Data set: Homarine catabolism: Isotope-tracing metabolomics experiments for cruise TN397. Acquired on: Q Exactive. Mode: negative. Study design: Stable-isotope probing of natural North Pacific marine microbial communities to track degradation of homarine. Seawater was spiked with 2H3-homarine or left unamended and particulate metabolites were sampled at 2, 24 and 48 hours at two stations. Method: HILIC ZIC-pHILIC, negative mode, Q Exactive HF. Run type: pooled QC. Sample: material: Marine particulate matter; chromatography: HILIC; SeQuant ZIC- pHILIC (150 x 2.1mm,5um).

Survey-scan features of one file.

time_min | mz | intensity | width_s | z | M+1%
3.20 | 191.0568 | 5.5e4 | 5 | - | -
3.20 | 192.0887 | 4.8e4 | 5 | - | -
3.21 | 173.0458 | 1.4e5 | 27 | - | -
3.21 | 228.0697 | 7.3e4 | 16 | - | -
3.21 | 115.0502 | 5.3e4 | 9 | - | -
3.23 | 228.0888 | 8.0e4 | 30 | - | -
3.23 | 96.0444 | 7.1e4 | 55 | - | -
3.23 | 152.0822 | 6.2e4 | 7 | - | -
3.23 | 151.0392 | 6.0e4 | 8 | - | -
3.23 | 97.0032 | 5.2e4 | 18 | - | -
3.25 | 135.9700 | 8.7e4 | 77 | - | -
3.26 | 146.0544 | 8.5e4 | 27 | - | -
3.26 | 237.0892 | 7.2e4 | 7 | - | -
3.26 | 127.0390 | 4.8e4 | 6 | - | -
3.26 | 112.9846 | 4.5e4 | 5 | - | -
3.26 | 136.9904 | 4.3e4 | 15 | - | -
3.28 | 134.0462 | 5.7e4 | 13 | - | -
3.28 | 226.9431 | 4.3e4 | 10 | - | -
3.29 | 199.1699 | 7.2e4 | 91 | - | -
3.29 | 176.0571 | 5.6e4 | 23 | - | -
3.29 | 99.0440 | 4.8e4 | 5 | - | -
3.31 | 149.0540 | 4.7e4 | 11 | - | -
3.35 | 94.0368 | 5.2e4 | 13 | - | -
3.37 | 221.1545 | 5.4e4 | 6 | - | -
3.40 | 87.0188 | 7.7e4 | 95 | - | -
3.40 | 109.9409 | 6.7e4 | 30 | - | -
3.40 | 128.0344 | 6.1e4 | 10 | - | -
3.40 | 239.1128 | 4.6e4 | 14 | - | -
3.41 | 192.9130 | 9.4e4 | 13 | - | -
3.41 | 96.0192 | 6.4e4 | 6 | - | -
3.43 | 213.0889 | 1.3e5 | 18 | - | -
3.43 | 93.0447 | 1.2e5 | 74 | - | -
3.43 | 211.0734 | 6.2e4 | 18 | - | -
3.43 | 94.0035 | 4.9e4 | 5 | - | -
3.44 | 137.0347 | 1.9e5 | 24 | - | -
3.44 | 117.0195 | 9.9e4 | 15 | - | -
3.44 | 191.0567 | 5.8e4 | 13 | - | -
3.44 | 224.0940 | 5.3e4 | 6 | - | -
3.44 | 139.9371 | 4.7e4 | 15 | - | -
3.46 | 311.1690 | 7.2e4 | 13 | - | -
3.46 | 243.0999 | 6.2e4 | 8 | - | -
3.46 | 134.0544 | 5.8e4 | 10 | - | -
3.46 | 194.9099 | 5.0e4 | 9 | - | -
3.47 | 201.0888 | 5.7e4 | 7 | - | -
3.47 | 179.0570 | 5.2e4 | 9 | - | -
3.50 | 158.0463 | 1.8e5 | 6 | - | -
3.50 | 199.0619 | 5.8e4 | 8 | - | -
3.50 | 116.9334 | 4.7e4 | 10 | - | -
3.50 | 127.0391 | 4.4e4 | 13 | - | -
3.52 | 239.1400 | 7.8e4 | 53 | - | -
3.52 | 217.1193 | 6.8e4 | 22 | - | -
3.53 | 110.9747 | 2.8e5 | 11 | - | -
3.55 | 160.9718 | 7.5e4 | 9 | - | -
3.55 | 249.1781 | 6.0e4 | 6 | - | -
3.55 | 289.0932 | 4.7e4 | 9 | - | -
3.56 | 106.0969 | 4.4e4 | 7 | - | -
3.58 | 61.1153 | 2.0e5 | 7 | - | -
3.59 | 88.0393 | 8.1e4 | 24 | - | -
3.59 | 91.0389 | 7.0e4 | 26 | - | -
3.59 | 82.9598 | 5.4e4 | 6 | - | -
3.61 | 82.9530 | 4.2e5 | 9 | - | -
3.61 | 235.1213 | 1.2e5 | 4 | - | -
3.61 | 99.0553 | 6.3e4 | 18 | - | -
3.61 | 222.9697 | 5.2e4 | 22 | - | -
3.61 | 93.0194 | 5.1e4 | 15 | - | -
3.62 | 122.0237 | 4.0e5 | 20 | 1 | 13
3.62 | 84.9500 | 1.7e5 | 10 | - | -
3.69 | 187.0732 | 1.0e5 | 21 | - | -
3.69 | 178.0728 | 7.9e4 | 6 | - | -
3.69 | 139.0616 | 7.4e4 | 35 | - | -
3.69 | 132.0387 | 5.3e4 | 12 | - | -
3.69 | 132.0193 | 4.9e4 | 9 | - | -
3.70 | 182.0467 | 5.2e4 | 15 | - | -
3.70 | 95.9749 | 4.8e4 | 16 | - | -
3.72 | 174.0666 | 1.1e5 | 28 | - | -
3.72 | 176.0935 | 7.4e4 | 10 | - | -
3.72 | 172.0702 | 6.9e4 | 13 | - | -
3.72 | 251.1047 | 5.2e4 | 10 | - | -
3.73 | 103.0389 | 2.6e5 | 20 | - | -
3.73 | 117.0196 | 9.6e4 | 10 | - | -
3.73 | 83.0433 | 7.8e4 | 38 | - | -
3.73 | 137.0710 | 6.9e4 | 51 | - | -
3.73 | 227.1048 | 5.9e4 | 20 | - | -
3.73 | 137.0540 | 5.4e4 | 13 | - | -
3.75 | 87.0076 | 2.7e5 | 28 | - | -
3.75 | 198.0781 | 2.2e5 | 93 | - | -
3.75 | 210.0783 | 1.3e5 | 62 | - | -
3.75 | 134.0544 | 7.0e4 | 14 | - | -
3.75 | 123.0301 | 5.7e4 | 18 | - | -
3.75 | 158.0545 | 5.5e4 | 5 | - | -
3.75 | 226.9379 | 4.9e4 | 21 | - | -
3.75 | 226.0734 | 4.5e4 | 9 | - | -
3.76 | 144.0558 | 3.0e5 | 50 | - | -
3.76 | 112.0393 | 9.1e4 | 29 | - | -
3.76 | 147.0555 | 6.2e4 | 20 | - | -
3.76 | 207.0879 | 5.6e4 | 7 | - | -
3.76 | 223.0735 | 5.4e4 | 22 | - | -
3.76 | 135.0384 | 4.3e4 | 6 | - | -
3.76 | 139.0054 | 4.3e4 | 4 | - | -
3.78 | 61.1152 | 1.9e5 | 9 | - | -
3.78 | 165.0774 | 1.6e5 | 15 | - | -
3.78 | 183.0670 | 1.3e5 | 18 | - | -
3.78 | 142.0401 | 1.1e5 | 75 | - | -
3.78 | 205.0725 | 6.8e4 | 16 | - | -
3.78 | 243.0998 | 6.7e4 | 21 | - | -
3.78 | 141.0659 | 5.7e4 | 6 | - | -
3.78 | 92.0130 | 5.0e4 | 9 | - | -
3.78 | 215.1047 | 4.7e4 | 12 | - | -
3.79 | 146.0714 | 3.5e5 | 20 | - | -
3.79 | 187.0619 | 1.6e5 | 29 | - | -
3.79 | 133.0590 | 1.4e5 | 15 | - | -
3.79 | 188.0935 | 1.4e5 | 72 | - | -
3.79 | 201.0777 | 1.3e5 | 14 | - | -
3.79 | 155.0012 | 8.2e4 | 10 | - | -
3.79 | 218.1045 | 7.5e4 | 24 | - | -
3.79 | 158.0352 | 6.8e4 | 33 | - | -
3.79 | 129.0448 | 6.0e4 | 8 | - | -
3.79 | 126.0299 | 6.0e4 | 23 | - | -
3.79 | 149.0711 | 5.5e4 | 8 | - | -
3.79 | 217.0841 | 5.3e4 | 7 | - | -
3.79 | 126.0663 | 5.0e4 | 12 | - | -
3.79 | 82.0480 | 4.9e4 | 9 | - | -
3.79 | 241.0843 | 4.9e4 | 20 | - | -
3.81 | 107.0240 | 4.6e5 | 165 | - | -
3.81 | 89.0133 | 3.0e5 | 49 | - | -
3.81 | 213.0890 | 1.4e5 | 13 | - | -
3.81 | 117.0196 | 1.2e5 | 7 | - | -
3.81 | 149.0824 | 9.5e4 | 15 | - | -
3.81 | 196.0624 | 8.8e4 | 16 | - | -
3.82 | 135.0554 | 1.7e5 | 55 | - | -
3.82 | 133.0398 | 1.6e5 | 17 | - | -
3.82 | 100.0393 | 1.5e5 | 53 | - | -
3.82 | 117.0447 | 1.1e5 | 45 | - | -
3.82 | 166.0616 | 9.7e4 | 19 | - | -
3.82 | 211.0735 | 8.7e4 | 82 | - | -
3.82 | 116.0343 | 6.5e4 | 39 | - | -
3.82 | 96.9837 | 6.1e4 | 31 | - | -
3.82 | 108.0322 | 5.5e4 | 26 | - | -
3.84 | 86.0236 | 4.2e5 | 72 | - | -
3.84 | 115.0390 | 3.4e5 | 28 | - | -
3.84 | 176.0571 | 8.2e4 | 25 | - | -
3.84 | 187.0982 | 4.9e4 | 19 | - | -
3.86 | 121.0397 | 2.9e5 | 58 | - | -
3.86 | 84.0192 | 2.5e5 | 46 | - | -
3.86 | 104.0243 | 2.2e5 | 15 | - | -
3.86 | 76.0028 | 1.8e5 | 31 | - | -
3.86 | 94.0035 | 1.3e5 | 36 | - | -
3.86 | 96.0080 | 1.2e5 | 23 | - | -
3.86 | 150.0300 | 1.2e5 | 9 | - | -
3.86 | 84.0272 | 1.2e5 | 18 | - | -
3.86 | 139.0504 | 1.1e5 | 30 | - | -
3.86 | 121.0590 | 1.1e5 | 31 | - | -
3.86 | 72.9919 | 1.0e5 | 69 | - | -
3.86 | 115.0502 | 9.0e4 | 14 | - | -
3.86 | 93.0193 | 8.5e4 | 28 | - | -
3.86 | 96.0192 | 7.8e4 | 27 | - | -
3.86 | 187.1083 | 7.4e4 | 27 | - | -
3.86 | 97.0032 | 6.7e4 | 23 | - | -
3.86 | 224.0941 | 5.8e4 | 20 | - | -
3.86 | 117.0910 | 5.3e4 | 9 | - | -
3.86 | 197.0826 | 5.0e4 | 15 | - | -
3.87 | 186.0779 | 4.5e5 | 61 | - | -
3.87 | 149.0460 | 3.3e5 | 52 | - | -
3.87 | 200.0938 | 1.6e5 | 45 | - | -
3.87 | 148.0620 | 1.6e5 | 17 | - | -
3.87 | 160.0509 | 1.6e5 | 35 | - | -
3.87 | 146.0351 | 1.5e5 | 60 | - | -
3.87 | 147.0303 | 1.2e5 | 16 | - | -
3.87 | 203.0934 | 1.1e5 | 49 | - | -
3.87 | 169.0512 | 9.6e4 | 29 | - | -
3.87 | 155.0355 | 9.4e4 | 26 | - | -
3.87 | 239.1056 | 8.2e4 | 27 | - | -
3.87 | 100.0029 | 7.7e4 | 72 | - | -
3.87 | 149.0541 | 7.7e4 | 23 | - | -
3.87 | 178.0727 | 7.6e4 | 9 | - | -
3.87 | 82.9598 | 6.9e4 | 34 | - | -
3.87 | 108.0445 | 6.7e4 | 28 | - | -
3.87 | 189.0889 | 6.6e4 | 20 | - | -
3.87 | 119.0434 | 6.5e4 | 33 | - | -
3.87 | 83.0320 | 6.2e4 | 8 | - | -
3.87 | 151.0698 | 6.1e4 | 14 | - | -
3.87 | 159.0302 | 6.1e4 | 23 | - | -
3.87 | 115.0138 | 5.4e4 | 6 | - | -
3.87 | 103.0290 | 5.3e4 | 21 | - | -
3.87 | 214.1093 | 4.9e4 | 6 | - | -
3.89 | 84.0443 | 1.1e5 | 21 | - | -
3.89 | 110.0713 | 8.4e4 | 49 | - | -
3.92 | 215.0928 | 8.9e4 | 10 | - | -
3.92 | 336.3277 | 6.9e4 | 49 | - | -
3.92 | 111.0077 | 6.1e4 | 19 | - | -
3.92 | 143.0816 | 5.7e4 | 12 | - | -
3.92 | 112.0141 | 5.6e4 | 10 | - | -
3.93 | 207.0659 | 3.7e5 | 6 | - | -
3.93 | 134.0462 | 1.5e5 | 24 | - | -
3.93 | 211.0971 | 1.0e5 | 8 | - | -
3.93 | 139.9372 | 6.5e4 | 5 | - | -
3.93 | 78.9656 | 4.8e4 | 5 | - | -
3.95 | 230.1047 | 9.1e4 | 19 | - | -
3.95 | 152.0378 | 8.5e4 | 4 | - | -
3.98 | 96.0444 | 8.8e4 | 29 | - | -
